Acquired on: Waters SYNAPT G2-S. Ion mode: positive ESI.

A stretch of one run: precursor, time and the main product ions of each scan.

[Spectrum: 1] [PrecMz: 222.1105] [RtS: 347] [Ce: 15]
n	MZ	Int.
1	115.055	0.43
2	124.894	0.43
3	140.107	0.44
4	148.918	0.62
5	152.902	0.52
6	178.123	0.43
7	179.089	0.62
8	182.055	0.38
9	182.980	0.35
10	184.074	0.73
11	187.007	0.38
12	199.100	0.55
13	205.079	1.00
14	213.847	0.83
END

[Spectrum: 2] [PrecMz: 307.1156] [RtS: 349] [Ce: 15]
n	MZ	Int.
1	117.017	0.07
2	117.070	0.10
3	117.115	0.07
4	133.100	0.06
5	142.085	0.09
6	143.061	0.06
7	155.049	0.06
8	166.078	0.07
9	169.065	0.07
10	179.975	0.05
11	186.132	0.06
12	192.869	0.10
13	202.038	0.10
14	202.074	0.07
15	207.879	0.14
16	209.873	1.00
17	210.879	0.05
18	211.111	0.12
19	216.967	0.07
20	221.094	0.11
21	227.879	0.09
22	228.887	0.08
23	229.885	0.06
24	232.084	0.06
25	233.093	0.12
26	249.834	0.05
27	250.900	0.33
28	258.232	0.06
29	260.046	0.05
30	268.911	0.18
31	275.144	0.07
32	280.196	0.07
33	288.065	0.07
34	289.136	0.07
35	291.155	0.10
36	307.118	0.14
END

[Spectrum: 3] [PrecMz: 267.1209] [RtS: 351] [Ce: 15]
n	MZ	Int.
1	105.035	0.47
2	105.071	0.58
3	124.087	0.51
4	128.071	0.47
5	129.065	0.38
6	131.087	0.95
7	132.083	0.44
8	132.904	0.47
9	133.075	0.40
10	133.101	0.67
11	142.080	0.59
12	143.090	0.44
13	146.098	0.42
14	147.049	0.73
15	149.097	1.00
16	151.040	0.52
17	155.059	0.62
18	155.089	0.49
19	156.893	0.38
20	157.106	0.51
21	161.097	0.42
22	164.077	0.34
23	165.018	0.36
24	165.058	0.41
25	171.860	0.38
26	174.903	0.48
27	175.113	0.50
28	179.040	0.36
29	184.837	0.58
30	187.112	0.51
31	200.153	0.53
32	203.113	0.67
33	221.119	0.44
34	231.096	0.45
35	249.112	0.36
36	251.183	0.53
END

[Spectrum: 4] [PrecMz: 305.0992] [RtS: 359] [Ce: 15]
n	MZ	Int.
1	111.997	0.47
2	121.089	0.37
3	126.968	0.41
4	129.070	0.97
5	131.021	0.34
6	132.099	0.51
7	142.077	0.45
8	142.082	0.68
9	149.903	0.44
10	151.006	0.34
11	161.095	0.43
12	166.081	0.37
13	167.985	0.30
14	174.129	0.34
15	178.082	0.34
16	186.015	0.51
17	187.009	0.31
18	197.064	0.37
19	203.973	0.58
20	205.880	0.33
21	206.865	0.34
22	207.875	0.81
23	209.874	0.44
24	210.027	0.89
25	210.033	0.34
26	216.025	0.44
27	225.044	0.34
28	225.052	1.00
29	226.050	0.40
30	230.943	0.42
31	234.980	0.38
32	242.013	0.37
33	245.891	0.31
34	246.076	0.37
35	248.907	0.41
36	279.106	0.48
END

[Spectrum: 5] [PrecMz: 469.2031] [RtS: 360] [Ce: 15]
n	MZ	Int.
1	111.981	0.14
2	126.971	0.39
3	136.089	0.17
4	147.046	0.29
5	152.986	0.15
6	158.999	0.20
7	162.011	0.39
8	165.092	1.00
9	183.079	0.23
10	185.975	0.16
11	194.956	0.14
12	201.164	0.16
13	205.127	0.16
14	217.034	0.17
15	230.039	0.15
16	235.130	0.17
17	245.115	0.20
18	251.029	0.23
19	251.135	0.22
20	253.153	0.14
21	281.143	0.22
22	293.139	0.19
23	294.085	0.15
24	295.148	0.16
25	295.158	0.26
26	295.188	0.16
27	295.199	0.18
28	296.198	0.23
29	314.165	0.16
30	323.166	0.15
31	341.163	0.36
32	348.880	0.22
33	410.175	0.17
34	412.227	0.20
35	430.182	0.14
36	432.382	0.19
END

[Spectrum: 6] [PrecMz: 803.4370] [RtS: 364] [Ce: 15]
n	MZ	Int.
1	173.960	0.35
2	176.027	0.38
3	179.949	0.49
4	199.020	0.50
5	225.110	0.43
6	232.990	0.38
7	233.080	0.34
8	297.834	0.44
9	305.043	0.34
10	328.154	0.43
11	331.126	0.75
12	340.219	0.94
13	358.658	0.51
14	366.787	0.37
15	394.956	0.60
16	395.171	0.69
17	407.833	0.35
18	413.261	0.75
19	416.967	0.57
20	422.075	0.46
21	449.143	0.69
22	464.926	0.50
23	465.208	0.38
24	465.703	0.41
25	476.209	0.41
26	483.097	0.54
27	499.596	0.35
28	523.199	0.35
29	536.646	1.00
30	538.735	0.38
31	564.181	0.81
32	564.960	0.43
33	582.215	0.43
34	584.538	0.41
35	694.520	0.47
36	730.229	0.47
END

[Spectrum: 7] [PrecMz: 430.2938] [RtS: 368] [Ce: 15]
n	MZ	Int.
1	102.046	0.28
2	105.072	0.27
3	108.080	0.24
4	109.066	0.25
5	133.103	0.29
6	147.119	0.43
7	161.061	0.75
8	161.132	0.26
9	169.097	0.32
10	171.081	0.27
11	183.070	0.33
12	197.078	0.26
13	200.150	0.54
14	201.023	0.25
15	207.139	0.26
16	209.169	0.40
17	215.139	0.28
18	216.050	0.34
19	229.172	0.27
20	237.116	0.40
21	239.037	0.56
22	245.057	0.31
23	255.154	0.50
24	255.196	0.27
25	257.151	1.00
26	280.046	0.38
27	356.156	0.25
28	366.270	0.34
29	367.007	0.31
30	377.065	0.32
31	385.194	0.27
32	389.227	0.28
33	390.106	0.27
34	391.169	0.28
35	393.134	0.27
36	412.134	0.27
END

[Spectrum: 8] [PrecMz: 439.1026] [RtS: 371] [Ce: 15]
n	MZ	Int.
1	120.045	0.57
2	123.058	0.87
3	151.037	0.54
4	151.074	0.49
5	151.137	0.60
6	152.108	0.56
7	161.097	0.86
8	161.133	0.54
9	163.075	0.60
10	177.970	0.56
11	191.039	0.62
12	200.020	0.51
13	205.055	0.62
14	216.011	0.54
15	225.081	0.71
16	249.855	0.51
17	253.067	0.69
18	263.068	0.65
19	263.161	0.63
20	264.123	0.75
21	265.063	0.70
22	265.115	0.51
23	265.180	1.00
24	267.070	0.63
25	271.101	0.62
26	283.078	0.65
27	287.133	0.51
28	294.037	0.51
29	313.098	0.60
30	343.080	0.83
31	351.048	0.62
32	363.102	0.73
33	370.059	0.84
34	382.102	0.63
35	439.099	0.54
36	439.106	0.62
END

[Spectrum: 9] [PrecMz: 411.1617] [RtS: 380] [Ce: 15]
n	MZ	Int.
1	105.072	0.41
2	117.071	0.50
3	121.100	0.44
4	131.088	0.44
5	133.103	0.62
6	143.087	0.52
7	159.117	0.85
8	163.148	0.86
9	177.127	1.00
10	180.090	0.39
11	184.122	0.77
12	185.133	0.88
13	201.168	0.38
14	219.151	0.56
15	220.150	0.39
16	229.039	0.37
17	234.015	0.44
18	234.116	0.40
19	235.172	0.57
20	237.077	0.56
21	237.145	0.78
22	238.067	0.52
23	251.145	0.45
24	265.115	0.62
25	267.033	0.53
26	268.069	0.39
27	290.144	0.44
28	293.228	0.46
29	301.136	0.42
30	311.258	0.38
31	331.110	0.41
32	349.236	0.46
33	366.144	0.44
34	372.094	0.56
35	393.134	0.44
36	395.169	0.50
END

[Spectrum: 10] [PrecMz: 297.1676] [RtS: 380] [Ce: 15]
n	MZ	Int.
1	106.071	0.32
2	114.046	0.40
3	117.074	0.43
4	122.884	0.26
5	129.074	0.65
6	132.902	0.46
7	142.079	0.57
8	143.085	1.00
9	144.095	0.28
10	147.115	0.35
11	148.924	0.33
12	149.064	0.58
13	152.060	0.32
14	153.075	0.58
15	155.050	0.31
16	157.105	0.47
17	157.893	0.39
18	159.116	0.46
19	169.099	0.27
20	171.078	0.42
21	183.068	0.40
22	189.041	0.54
23	201.831	0.42
24	202.147	0.31
25	210.103	0.33
26	211.064	0.34
27	218.084	0.28
28	221.090	0.27
29	233.153	0.38
30	236.072	0.27
31	241.146	0.66
32	269.082	0.61
33	271.181	0.27
34	284.112	0.43
35	293.121	0.40
36	297.167	0.30
END

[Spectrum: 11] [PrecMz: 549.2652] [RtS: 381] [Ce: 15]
n	MZ	Int.
1	130.077	0.43
2	146.097	0.42
3	165.095	0.38
4	183.064	0.51
5	204.142	0.38
6	207.063	0.75
7	261.118	0.61
8	265.055	0.36
9	274.115	0.36
10	292.042	0.43
11	296.124	0.36
12	299.108	0.43
13	304.143	0.38
14	309.257	0.65
15	320.773	0.35
16	333.032	0.55
17	333.066	0.38
18	371.088	0.44
19	373.122	0.42
20	373.191	0.38
21	373.201	0.59
22	373.230	1.00
23	375.214	0.63
24	375.248	0.81
25	376.234	0.61
26	377.226	0.68
27	377.232	0.44
28	419.209	0.74
29	425.977	0.35
30	431.188	0.35
31	452.283	0.35
32	482.522	0.47
33	507.253	0.61
34	511.193	0.64
35	523.585	0.57
36	527.949	0.62
END

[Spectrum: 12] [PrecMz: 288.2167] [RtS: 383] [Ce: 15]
n	MZ	Int.
1	105.001	0.36
2	114.918	0.32
3	115.091	0.35
4	120.968	0.40
5	120.972	0.46
6	127.111	0.73
7	129.071	0.59
8	130.019	0.34
9	140.143	0.90
10	144.085	0.60
11	144.103	0.32
12	147.082	0.34
13	147.118	0.62
14	154.028	1.00
15	155.087	0.45
16	157.101	0.46
17	159.117	0.35
18	161.011	0.30
19	167.077	0.30
20	170.060	0.40
21	182.112	0.37
22	184.076	0.49
23	186.071	0.36
24	189.941	0.38
25	201.058	0.34
26	203.086	0.44
27	203.955	0.62
28	209.084	0.40
29	213.133	0.33
30	225.070	0.44
31	235.006	0.37
32	244.903	0.48
33	245.102	0.36
34	248.994	0.35
35	271.167	0.53
36	272.172	0.45
END

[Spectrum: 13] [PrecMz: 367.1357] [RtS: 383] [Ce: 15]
n	MZ	Int.
1	123.119	0.49
2	133.075	0.63
3	141.019	0.47
4	141.971	0.62
5	147.117	0.54
6	148.002	0.88
7	150.986	0.40
8	151.113	0.40
9	153.973	0.50
10	157.983	0.40
11	165.000	0.58
12	175.075	0.41
13	187.078	0.36
14	191.144	0.46
15	199.024	0.62
16	201.102	0.44
17	203.071	1.00
18	205.093	0.41
19	208.017	0.42
20	209.083	0.91
21	213.125	0.60
22	227.146	0.44
23	231.016	0.40
24	231.937	0.40
25	235.134	0.54
26	242.978	0.40
27	247.026	0.42
28	255.817	0.60
29	263.993	0.44
30	297.041	0.42
31	307.848	0.46
32	327.062	0.75
33	328.062	0.81
34	330.205	0.44
35	349.887	0.59
36	367.136	0.95
END

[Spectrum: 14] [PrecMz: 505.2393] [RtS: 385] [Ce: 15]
n	MZ	Int.
1	123.121	0.15
2	149.099	0.15
3	151.078	0.16
4	151.112	0.17
5	157.100	0.11
6	159.055	0.12
7	159.120	0.18
8	199.024	1.00
9	199.090	0.23
10	200.024	0.16
11	201.128	0.24
12	220.103	0.12
13	221.089	0.17
14	233.163	0.11
15	246.107	0.25
16	266.079	0.14
17	293.063	0.13
18	294.017	0.14
19	307.123	0.17
20	309.064	0.11
21	310.178	0.14
22	314.137	0.13
23	329.163	0.26
24	329.209	0.68
25	330.133	0.14
26	330.213	0.26
27	331.183	0.40
28	331.227	0.27
29	333.193	0.16
30	333.205	0.12
31	349.293	0.22
32	351.741	0.13
33	355.690	0.17
34	429.265	0.22
35	496.333	0.21
36	505.234	0.66
END

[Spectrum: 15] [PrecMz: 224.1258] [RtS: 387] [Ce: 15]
n	MZ	Int.
1	100.935	0.26
2	103.053	0.72
3	110.969	0.37
4	111.965	0.26
5	114.984	0.30
6	115.052	0.58
7	118.064	0.29
8	127.054	0.32
9	134.894	0.35
10	134.995	0.30
11	136.930	0.37
12	138.147	0.30
13	141.944	0.58
14	144.928	0.68
15	148.051	0.42
16	150.972	0.39
17	154.075	0.22
18	154.079	0.64
19	155.090	0.63
20	159.010	0.34
21	165.091	0.47
22	166.106	0.42
23	171.008	0.28
24	181.053	0.26
25	183.040	0.26
26	190.027	0.25
27	194.056	0.26
28	195.080	1.00
29	195.120	0.37
30	199.026	0.42
31	224.122	0.56
END

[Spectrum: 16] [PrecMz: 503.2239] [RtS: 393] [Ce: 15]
n	MZ	Int.
1	159.116	0.04
2	162.113	0.08
3	167.071	0.05
4	195.070	0.05
5	199.022	0.04
6	203.106	0.06
7	227.179	0.04
8	242.037	0.07
9	273.222	0.05
10	275.075	0.05
11	289.092	0.07
12	322.052	0.04
13	325.235	0.05
14	327.170	0.05
15	328.156	0.05
16	328.165	0.05
17	329.136	1.00
18	329.179	0.04
19	329.215	0.10
20	329.240	0.05
21	330.139	0.22
22	330.147	0.06
23	331.113	0.09
24	331.143	0.08
25	331.224	0.11
26	331.827	0.06
27	387.250	0.07
28	428.017	0.06
29	455.535	0.04
30	461.239	0.04
31	468.242	0.06
32	484.205	0.08
33	489.714	0.07
34	503.224	0.07
END

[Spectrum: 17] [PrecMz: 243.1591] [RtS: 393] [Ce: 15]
n	MZ	Int.
1	105.069	0.29
2	111.962	0.24
3	113.941	0.35
4	115.053	0.42
5	119.020	0.22
6	125.096	0.46
7	125.892	0.27
8	133.099	0.42
9	134.103	0.60
10	137.025	0.29
11	140.024	0.42
12	141.068	1.00
13	145.102	0.29
14	146.086	0.22
15	150.050	0.37
16	153.988	0.50
17	154.080	0.33
18	156.092	0.46
19	159.079	0.24
20	165.130	0.36
21	167.086	0.32
22	173.061	0.32
23	173.082	0.32
24	179.041	0.26
25	181.093	0.78
26	189.068	0.46
27	193.015	0.59
28	196.975	0.33
29	199.112	0.26
30	199.144	0.26
31	202.978	0.23
32	210.089	0.23
33	213.161	0.29
34	218.053	0.52
35	218.058	0.40
36	226.076	0.27
END

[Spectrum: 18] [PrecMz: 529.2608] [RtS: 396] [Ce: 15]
n	MZ	Int.
1	119.052	0.22
2	123.119	0.21
3	159.081	0.24
4	171.120	0.30
5	171.997	0.30
6	179.040	0.30
7	181.012	0.21
8	190.010	0.21
9	200.022	0.27
10	209.132	0.30
11	225.161	0.25
12	239.185	0.21
13	248.817	0.25
14	295.090	0.22
15	308.078	0.21
16	313.158	0.25
17	315.138	0.21
18	319.238	0.26
19	353.176	0.32
20	353.222	0.38
21	353.233	1.00
22	355.189	0.33
23	355.215	0.27
24	376.059	0.26
25	381.102	0.22
26	385.257	0.48
27	387.723	0.21
28	401.165	0.25
29	408.069	0.24
30	413.237	0.21
31	438.163	0.22
32	446.239	0.25
33	447.126	0.48
34	454.271	0.22
35	489.241	0.33
36	529.261	0.32
END

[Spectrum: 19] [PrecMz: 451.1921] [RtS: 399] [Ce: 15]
n	MZ	Int.
1	103.114	0.08
2	122.162	0.05
3	145.033	0.07
4	190.100	0.05
5	199.117	0.08
6	208.131	0.04
7	218.201	0.09
8	219.873	0.05
9	237.150	0.08
10	243.948	0.05
11	247.066	0.06
12	257.152	0.39
13	258.155	0.08
14	264.918	0.05
15	275.062	0.06
16	275.123	0.06
17	275.162	1.00
18	276.169	0.08
19	277.184	0.04
20	279.136	0.06
21	279.156	0.10
22	292.936	0.04
23	312.092	0.05
24	342.694	0.10
25	345.192	0.05
26	346.981	0.05
27	361.184	0.04
28	371.091	0.08
29	389.130	0.04
30	393.939	0.07
31	416.173	0.05
32	425.034	0.05
33	433.178	0.09
34	434.186	0.06
35	436.288	0.06
36	445.227	0.05
END

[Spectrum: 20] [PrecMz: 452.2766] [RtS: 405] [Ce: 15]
n	MZ	Int.
1	110.974	0.10
2	123.075	0.07
3	131.083	0.17
4	133.103	0.10
5	137.060	0.13
6	137.099	0.08
7	141.143	0.08
8	148.006	0.07
9	163.000	0.08
10	166.125	0.09
11	173.134	0.16
12	182.091	0.09
13	209.082	0.09
14	215.902	0.12
15	215.982	0.08
16	217.028	0.08
17	238.879	0.13
18	252.118	0.08
19	256.077	0.09
20	259.169	0.10
21	261.084	0.10
22	261.189	0.08
23	275.124	0.12
24	275.161	0.54
25	276.164	0.17
26	277.143	0.19
27	277.177	0.65
28	278.181	0.09
29	279.158	0.09
30	279.200	0.08
31	357.166	0.09
32	363.802	0.08
33	386.661	0.09
34	413.265	0.08
35	415.040	0.09
36	452.273	1.00
END

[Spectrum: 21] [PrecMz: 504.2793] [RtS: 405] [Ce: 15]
n	MZ	Int.
1	194.024	0.05
2	249.995	0.07
3	329.172	1.00
4	330.175	0.18
5	331.178	0.06
END

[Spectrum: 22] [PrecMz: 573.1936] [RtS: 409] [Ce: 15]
n	MZ	Int.
1	118.974	0.61
2	126.971	0.44
3	145.099	0.39
4	172.978	0.61
5	179.142	0.45
6	184.093	0.50
7	195.071	0.71
8	201.162	0.39
9	219.072	0.36
10	245.915	0.92
11	255.179	0.73
12	255.933	0.41
13	269.087	0.86
14	291.202	0.42
15	311.116	0.65
16	320.898	0.50
17	353.116	0.42
18	355.191	0.65
19	362.187	0.41
20	366.101	0.38
21	378.185	0.47
22	381.158	0.38
23	397.165	0.98
24	399.220	0.59
25	429.179	1.00
26	431.268	0.48
27	457.251	0.44
28	477.106	0.45
29	481.169	0.39
30	481.268	0.89
31	482.182	0.55
32	512.131	0.42
33	526.278	0.39
34	532.175	0.59
35	534.200	0.86
36	535.276	0.56
END

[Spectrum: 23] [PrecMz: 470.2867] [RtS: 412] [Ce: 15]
n	MZ	Int.
1	105.069	0.01
2	129.069	0.01
3	153.018	0.01
4	161.131	0.01
5	165.102	0.01
6	173.062	0.01
7	185.131	0.01
8	187.849	0.01
9	202.165	0.01
10	219.965	0.01
11	220.969	0.04
12	226.077	0.01
13	228.180	0.01
14	240.116	0.01
15	249.938	0.01
16	255.174	0.01
17	278.089	0.01
18	281.938	0.01
19	283.117	0.01
20	288.066	0.01
21	297.198	0.01
22	314.987	0.02
23	317.141	0.01
24	317.996	0.01
25	344.409	0.02
26	370.435	0.01
27	371.865	0.01
28	411.194	0.01
29	428.438	0.01
30	431.270	0.01
31	434.271	0.02
32	437.945	0.01
33	439.020	0.01
34	447.246	0.01
35	452.273	0.02
36	470.287	1.00
END

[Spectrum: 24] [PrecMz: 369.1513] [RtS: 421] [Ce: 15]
n	MZ	Int.
1	109.104	0.27
2	113.060	0.22
3	124.078	0.37
4	131.050	0.37
5	134.103	0.28
6	145.102	0.56
7	148.977	0.21
8	151.112	1.00
9	152.119	0.36
10	154.058	0.35
11	159.119	0.23
12	165.091	0.42
13	167.087	0.38
14	169.060	0.25
15	170.990	0.42
16	175.148	0.23
17	186.138	0.30
18	191.138	0.23
19	199.155	0.36
20	200.142	0.21
21	201.019	0.21
22	202.060	0.21
23	207.065	0.48
24	221.071	0.45
25	226.047	0.24
26	227.141	0.23
27	230.883	0.41
28	235.070	0.35
29	236.837	0.58
30	255.029	0.27
31	265.086	0.28
32	309.253	0.32
33	325.722	0.30
34	328.134	0.44
35	353.249	0.48
36	354.244	0.25
END

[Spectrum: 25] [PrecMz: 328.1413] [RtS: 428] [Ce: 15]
n	MZ	Int.
1	131.064	0.10
2	168.072	0.10
3	178.059	0.11
4	187.076	0.16
5	189.096	0.09
6	193.082	0.13
7	195.090	0.19
8	200.084	0.49
9	201.090	0.34
10	202.097	0.25
11	203.107	0.12
12	207.093	0.46
13	208.097	0.25
14	208.102	0.90
15	209.107	0.44
16	209.876	0.18
17	215.108	0.39
18	217.105	0.19
19	227.103	0.15
20	227.111	0.17
21	228.097	0.09
22	228.116	0.21
23	229.105	0.51
24	234.115	0.09
25	236.113	0.16
26	238.110	1.00
27	239.109	0.14
28	239.119	0.09
29	239.134	0.10
30	245.116	0.40
31	257.121	0.14
32	257.810	0.11
33	259.115	0.92
34	268.123	0.73
35	269.124	0.10
36	298.134	0.75
END

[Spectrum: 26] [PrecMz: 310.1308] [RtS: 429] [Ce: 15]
n	MZ	Int.
1	112.987	0.11
2	116.055	0.06
3	118.064	0.08
4	120.079	0.09
5	135.983	0.05
6	139.044	0.05
7	144.057	0.05
8	145.069	0.06
9	151.053	0.06
10	156.887	0.10
11	163.148	0.09
12	177.161	0.06
13	185.905	0.06
14	186.886	0.06
15	201.127	0.10
16	205.075	0.15
17	206.112	0.07
18	209.874	1.00
19	210.068	0.08
20	210.873	0.22
21	211.099	0.11
22	220.204	0.08
23	223.086	0.06
24	223.150	0.06
25	227.035	0.15
26	236.201	0.08
27	244.063	0.09
28	245.893	0.15
29	251.141	0.08
30	252.053	0.09
31	255.209	0.09
32	266.947	0.08
33	268.908	0.06
34	279.802	0.09
35	282.100	0.09
36	298.154	0.06
END

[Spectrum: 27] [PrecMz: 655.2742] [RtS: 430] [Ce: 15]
n	MZ	Int.
1	110.073	0.19
2	121.032	0.19
3	133.098	0.33
4	166.062	0.17
5	171.969	0.25
6	181.081	0.24
7	205.121	0.31
8	245.186	0.49
9	250.965	0.18
10	267.781	0.18
11	299.140	0.16
12	304.959	0.24
13	313.155	0.17
14	314.164	0.18
15	325.152	0.18
16	337.073	0.16
17	343.266	0.19
18	365.179	0.17
19	377.959	0.17
20	383.080	0.17
21	395.186	0.18
22	405.185	0.24
23	425.268	0.29
24	441.317	0.17
25	451.191	0.19
26	456.024	0.23
27	488.255	0.18
28	495.599	0.17
29	501.175	0.19
30	538.252	0.26
31	553.997	0.22
32	559.295	0.40
33	573.046	0.17
34	619.312	0.30
35	623.625	0.23
36	655.281	1.00
END

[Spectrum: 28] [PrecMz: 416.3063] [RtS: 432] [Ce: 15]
n	MZ	Int.
1	112.074	0.40
2	117.069	0.59
3	123.081	0.94
4	135.118	0.40
5	142.941	0.37
6	154.998	0.37
7	157.013	0.65
8	164.149	0.38
9	165.092	0.44
10	168.097	0.37
11	178.014	0.60
12	191.002	0.37
13	197.135	0.62
14	199.023	0.52
15	200.149	0.44
16	203.143	0.38
17	210.896	0.96
18	249.833	0.44
19	263.758	0.62
20	271.091	0.54
21	283.189	0.63
22	292.166	0.37
23	296.012	0.79
24	306.232	0.40
25	307.208	0.42
26	312.159	1.00
27	319.112	0.38
28	324.786	0.52
29	329.115	0.50
30	332.320	0.46
31	335.059	0.96
32	349.235	0.50
33	359.422	0.46
34	369.207	0.38
35	378.207	0.44
36	397.191	0.69
END

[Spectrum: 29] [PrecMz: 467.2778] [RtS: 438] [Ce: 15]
n	MZ	Int.
1	111.964	0.08
2	113.951	0.11
3	173.129	0.12
4	173.134	0.10
5	183.059	1.00
6	183.115	0.12
7	184.065	0.16
8	204.074	0.11
9	215.038	0.09
10	217.028	0.09
11	223.072	0.44
12	233.053	0.15
13	246.128	0.10
14	251.066	0.65
15	251.071	0.58
16	252.067	0.12
17	270.243	0.12
18	276.108	0.11
19	277.147	0.21
20	291.232	0.08
21	293.207	0.15
22	293.243	0.13
23	320.092	0.10
24	326.185	0.09
25	361.193	0.08
26	363.985	0.08
27	390.196	0.24
28	394.275	0.09
29	395.257	0.39
30	407.184	0.11
31	413.268	0.19
32	425.201	0.18
33	427.199	0.09
34	427.215	0.11
35	452.277	0.15
36	453.282	0.14
END

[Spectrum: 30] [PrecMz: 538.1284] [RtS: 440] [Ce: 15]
n	MZ	Int.
1	101.070	0.14
2	130.995	0.10
3	149.039	0.12
4	165.012	0.10
5	182.105	0.10
6	198.033	0.10
7	199.969	0.18
8	200.064	0.16
9	200.069	0.16
10	205.857	0.07
11	251.869	0.13
12	300.908	0.08
13	316.109	0.08
14	361.234	0.19
15	361.260	0.10
16	362.094	1.00
17	363.095	0.37
18	363.282	0.09
19	365.137	0.10
20	381.849	0.09
21	408.916	0.10
22	413.900	0.07
23	426.243	0.08
24	433.006	0.09
25	436.891	0.09
26	442.425	0.10
27	450.046	0.14
28	465.015	0.18
29	465.112	0.17
30	470.432	0.07
31	494.757	0.10
32	497.157	0.13
33	497.323	0.08
34	518.086	0.09
35	525.578	0.08
36	538.122	0.19
END
